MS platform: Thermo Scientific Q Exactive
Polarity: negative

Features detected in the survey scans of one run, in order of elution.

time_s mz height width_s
111 273.128 3.1e5 9
111 509.331 2.6e5 11
112 106.041 2.6e5 1
112 100.946 8.0e5 10
112 259.112 1.8e5 8
113 666.060 1.6e5 13
114 465.305 3.7e5 12
114 305.049 2.3e5 11
115 298.943 3.5e5 12
115 321.211 2.9e5 11
115 337.206 2.2e5 11
115 293.180 1.1e6 10
115 266.152 6.0e5 10
115 279.164 3.0e5 11
115 422.230 2.8e5 12
115 307.195 1.7e5 10
115 321.044 1.7e5 11
115 217.977 1.6e5 12
116 105.961 2.4e5 14
117 239.998 2.0e5 14
117 421.227 1.2e6 12
117 353.201 3.6e5 9
117 484.306 2.9e5 10
117 309.175 6.1e5 10
117 332.174 2.4e5 9
117 327.191 1.8e5 9
117 455.173 1.6e5 11
117 417.211 1.5e5 9
117 475.289 1.5e5 11
119 172.991 1.1e6 12
119 489.278 6.6e5 14
119 267.144 2.1e5 10
119 114.936 1.7e5 17
119 240.914 1.3e6 15
119 249.150 8.1e5 9
119 385.131 6.1e5 13
119 483.170 4.5e5 10
119 250.145 4.2e5 11
119 243.032 3.8e5 14
119 369.136 2.9e5 11
119 535.284 2.8e5 10
119 316.117 1.9e5 9
119 459.231 1.8e5 9
119 210.041 1.8e5 12
119 244.908 1.7e5 15
119 471.168 1.6e5 11
119 281.060 1.6e5 7
119 384.135 1.7e5 12
119 239.086 1.6e5 6
120 253.966 6.8e5 8
120 235.098 2.7e5 10
120 283.111 1.9e5 9
120 182.010 1.8e5 13
121 841.503 3.5e5 8
121 504.946 3.0e5 7
122 321.175 1.2e6 8
122 307.159 4.2e5 9
122 228.913 2.9e5 10
122 230.013 2.0e5 10
122 308.120 1.7e5 9
122 277.185 2.2e5 8
122 263.166 2.2e5 10
122 359.116 1.8e5 15
123 221.046 3.6e5 12
123 261.150 1.6e5 11
124 299.078 1.1e6 13
124 315.073 2.7e5 16
124 397.333 8.9e5 14
124 299.095 6.7e5 10
124 293.631 6.6e5 5
124 193.087 4.9e5 11
125 291.615 4.1e5 5
125 195.030 4.1e5 12
125 235.061 1.8e5 13
125 207.030 1.6e5 10
125 268.998 2.2e5 18
125 292.623 1.0e6 5
125 551.269 2.1e5 10
125 298.099 1.7e5 9
126 286.623 1.1e6 5
126 223.134 6.3e5 10
126 285.615 5.4e5 5
126 432.222 4.8e5 7
126 169.014 4.0e5 8
126 398.336 2.3e5 8
126 294.132 2.1e5 5
126 284.086 2.0e5 10
126 453.395 1.7e5 7
126 207.066 3.2e5 9
127 193.051 1.1e6 7
127 280.623 4.3e5 5
127 279.109 1.8e5 5
127 313.275 2.2e5 12
127 553.284 1.6e5 6
128 497.168 7.1e5 5
128 278.607 6.3e5 5
128 249.078 4.2e5 5
128 411.349 3.7e5 9
128 361.151 1.9e5 11
129 179.035 1.1e6 7
129 121.066 2.3e5 8
129 320.191 2.3e5 7
129 199.098 1.7e5 7
129 300.620 1.8e5 7
130 241.574 2.1e5 5
130 172.025 2.4e5 8
131 257.213 4.6e5 8
131 185.028 3.3e5 7
131 329.234 1.8e5 3
131 450.302 1.7e5 5
131 369.301 1.2e6 8
131 793.503 6.2e5 7
131 817.503 5.5e5 6
131 285.062 4.3e5 13
131 285.244 2.4e5 5
132 431.336 2.6e5 5
132 428.318 1.9e5 3
132 137.024 8.4e5 5
132 794.506 2.9e5 6
132 211.061 1.7e5 4
133 229.181 9.0e5 9
133 271.228 8.1e5 7
133 426.302 3.5e5 5
133 381.374 2.9e5 4
133 393.374 2.8e5 6
133 796.521 2.5e5 4
133 511.437 2.3e5 5
133 535.437 2.0e5 4
133 93.035 1.9e5 5
133 195.139 1.7e5 8
133 291.161 1.7e5 3
133 130.944 1.6e5 4
133 430.333 8.9e5 5
133 451.380 6.1e5 6
133 465.431 5.0e5 6
133 181.087 4.3e5 5
133 402.302 4.3e5 4
133 437.400 3.3e5 6
133 440.318 2.8e5 5
133 511.328 1.8e5 6
133 397.188 1.8e5 5
133 425.218 1.8e5 3
133 427.161 1.6e5 4
133 465.395 3.0e5 6
133 327.002 2.8e5 3
133 473.165 2.8e5 7
133 233.155 2.7e5 7
133 328.048 2.5e5 4
133 493.426 1.9e5 5
133 427.198 1.6e5 3
134 795.518 5.2e5 6
134 424.388 4.8e5 6
134 423.221 4.0e5 4
134 342.237 2.5e5 6
134 361.312 2.4e5 4
134 307.119 2.4e5 5
134 565.448 1.7e5 4
134 537.453 1.6e5 2
134 655.474 1.4e6 3
134 215.165 1.3e6 6
134 395.353 1.1e6 4
134 277.145 8.0e5 5
134 392.317 6.2e5 4
134 351.327 5.7e5 6
134 359.296 5.6e5 5
134 382.332 4.9e5 3
134 493.390 4.4e5 6
134 416.317 4.3e5 6
134 327.006 3.7e5 4
134 479.411 3.7e5 6
134 358.284 3.0e5 2
134 507.405 2.5e5 4
134 551.468 2.3e5 5
134 443.302 2.1e5 5
134 469.342 2.0e5 2
134 451.307 2.0e5 4
134 311.078 1.9e5 7
134 334.283 1.8e5 1
134 525.452 1.5e5 2
134 355.264 1.4e6 5
134 303.404 8.9e5 2
134 394.333 4.5e5 5
134 743.487 4.3e5 6
134 387.276 2.8e5 5
134 360.300 2.3e5 2
134 425.364 2.2e5 5
134 798.538 1.9e5 4
134 449.364 1.7e5 4
134 443.192 1.7e5 4
134 471.297 1.6e5 6
135 295.610 9.2e5 5
135 325.312 8.4e5 6
135 368.317 7.4e5 6
135 335.296 5.9e5 4
135 243.197 5.0e5 5
135 325.217 3.4e5 3
135 767.487 2.7e5 5
135 415.271 2.1e5 5
135 411.203 2.0e5 8
135 390.250 1.7e5 3
135 431.192 1.6e5 4
135 243.124 1.6e5 11
135 357.280 7.9e5 5
135 327.459 3.5e5 4
135 481.427 2.8e5 4
135 371.317 2.2e5 4
135 401.291 2.2e5 4
135 567.463 2.0e5 3
135 201.113 2.0e5 4
135 499.364 1.9e5 7
135 384.284 1.9e5 8
135 551.395 1.7e5 4
135 415.161 1.7e5 4
135 413.146 1.6e5 6
135 169.087 9.7e5 5
135 509.421 8.4e5 5
135 747.518 7.3e5 7
135 223.098 6.7e5 6
135 511.400 4.2e5 4
135 347.135 3.6e5 4
135 551.432 3.3e5 4
135 523.364 3.3e5 5
135 615.535 3.2e5 3
135 495.406 3.1e5 6
135 146.908 2.9e5 23
135 421.333 2.5e5 4
135 287.186 2.5e5 3
135 511.365 2.4e5 7
135 457.281 2.4e5 5
135 452.347 2.3e5 5
135 523.436 2.2e5 4
135 227.129 1.9e5 4
135 783.483 1.9e5 2
135 479.337 1.8e5 2
135 425.182 1.7e5 6
135 581.443 1.7e5 5
136 269.140 1.4e6 7
136 382.342 1.2e6 6
136 333.280 8.0e5 5
136 327.418 7.3e5 5
136 399.221 5.7e5 4
136 797.534 5.1e5 6
136 773.532 4.7e5 4
136 668.282 3.6e5 7
136 296.112 3.6e5 5
136 425.255 2.6e5 4
136 241.145 2.6e5 3
136 127.040 2.5e5 9
136 507.369 2.5e5 5
136 479.375 2.3e5 6
136 379.322 2.2e5 5
136 281.140 2.1e5 4
136 459.345 2.1e5 6
136 384.247 2.1e5 2
136 607.474 1.4e6 4
136 423.348 8.2e5 6
136 225.113 6.0e5 8
136 469.390 6.0e5 5
136 367.322 5.8e5 4
136 344.244 3.5e5 4
136 495.369 3.1e5 5
136 592.865 3.0e5 3
136 245.067 2.9e5 3
136 167.071 2.1e5 2
136 745.503 6.1e5 9
136 465.359 5.3e5 6
136 303.030 5.1e5 3
136 263.130 3.3e5 7
136 355.103 3.1e5 6
136 343.103 8.9e5 6
136 437.364 8.5e5 6
136 613.521 6.4e5 3
136 481.390 5.8e5 5
136 655.306 5.7e5 6
136 455.375 5.6e5 5
136 303.434 5.3e5 3
136 304.066 4.2e5 4
136 539.396 3.6e5 3
136 523.400 3.5e5 7
136 295.192 3.1e5 4
136 345.228 2.9e5 1
136 497.421 2.7e5 5
136 315.233 2.7e5 4
136 73.250 2.6e5 2
137 286.604 9.3e5 5
137 354.310 6.7e5 4
137 509.385 5.7e5 8
137 331.256 5.2e5 5
137 407.317 5.0e5 5
137 185.082 3.8e5 5
137 581.551 3.8e5 3
137 187.061 3.5e5 11
137 211.028 2.9e5 1
137 201.077 2.8e5 6
137 383.354 2.7e5 2
137 415.234 2.7e5 5
137 295.264 1.4e6 6
137 246.008 8.8e5 10
137 451.343 8.0e5 7
137 772.520 8.0e5 7
137 379.286 5.3e5 5
137 377.236 5.0e5 5
137 283.634 4.4e5 5
137 715.444 4.0e5 2
137 284.449 3.7e5 3
137 356.253 2.5e5 6
137 585.489 1.2e6 3
137 583.474 1.1e6 3
137 589.518 7.2e5 5
137 592.365 6.7e5 5
137 609.489 6.1e5 3
137 156.996 5.7e5 4
137 283.631 5.2e5 5
137 303.439 5.1e5 5
137 593.552 4.8e5 3
137 591.536 4.7e5 3
137 358.232 4.6e5 4
137 82.954 4.4e5 3
137 748.522 3.9e5 2
137 369.119 3.9e5 5
137 255.051 3.4e5 3
137 495.442 2.9e5 3
137 455.265 2.7e5 6
137 425.218 1.8e5 3
138 329.270 1.2e6 5
138 273.062 5.1e5 8
138 439.379 5.1e5 8
138 282.898 4.8e5 6
138 194.906 4.5e5 3
138 389.159 4.4e5 8
138 525.416 4.3e5 2
138 337.275 4.3e5 7
138 410.300 3.9e5 7
138 303.033 3.9e5 4
138 208.976 3.8e5 5
138 446.328 3.7e5 3
138 465.322 3.6e5 6
138 288.114 1.3e6 5
138 427.344 1.2e6 6
138 403.197 1.0e6 6
138 250.019 5.6e5 5
138 209.118 4.2e5 4
138 515.305 4.2e5 3
138 121.031 3.7e5 15
138 746.506 3.6e5 6
138 457.317 3.3e5 7
138 407.281 3.2e5 3
138 469.244 1.6e5 3
138 559.474 1.2e6 4
138 267.233 1.1e6 5
138 365.269 1.0e6 6
138 561.489 9.5e5 4
138 328.163 6.4e5 5
138 453.359 6.2e5 9
138 553.520 5.3e5 3
138 253.072 4.9e5 13
138 375.221 4.9e5 5
138 323.114 4.5e5 15
138 348.203 4.4e5 3
138 295.082 4.4e5 5
138 317.250 4.0e5 4
138 488.323 2.8e5 3
139 254.623 1.0e6 4
139 156.963 6.3e5 3
139 495.333 4.7e5 6
139 187.098 4.5e5 7
139 134.895 3.8e5 4
139 421.298 3.5e5 2
139 383.135 3.3e5 7
139 437.328 4.6e5 6
139 301.239 5.2e5 6
139 275.202 2.9e5 5
140 409.296 1.3e6 5
140 309.170 1.1e6 6
140 439.343 8.2e5 6
140 368.288 8.1e5 6
140 423.312 7.2e5 6
140 481.317 4.7e5 12
140 397.151 4.3e5 5
140 509.348 3.1e5 9
140 255.547 2.7e5 2
140 656.425 8.9e5 8
140 413.328 8.8e5 5
140 467.338 7.5e5 8
140 483.370 6.2e5 11
140 199.025 5.5e5 4
140 395.281 5.3e5 9
140 307.119 4.9e5 6
140 299.223 4.7e5 14
140 249.150 4.7e5 5
140 325.094 4.3e5 9
140 351.255 3.5e5 5
140 420.224 3.2e5 2
140 309.098 3.2e5 8
140 351.221 1.2e6 5
140 425.291 1.0e6 12
140 201.150 9.3e5 5
140 337.239 8.9e5 6
140 317.160 8.4e5 7
140 481.353 6.8e5 6
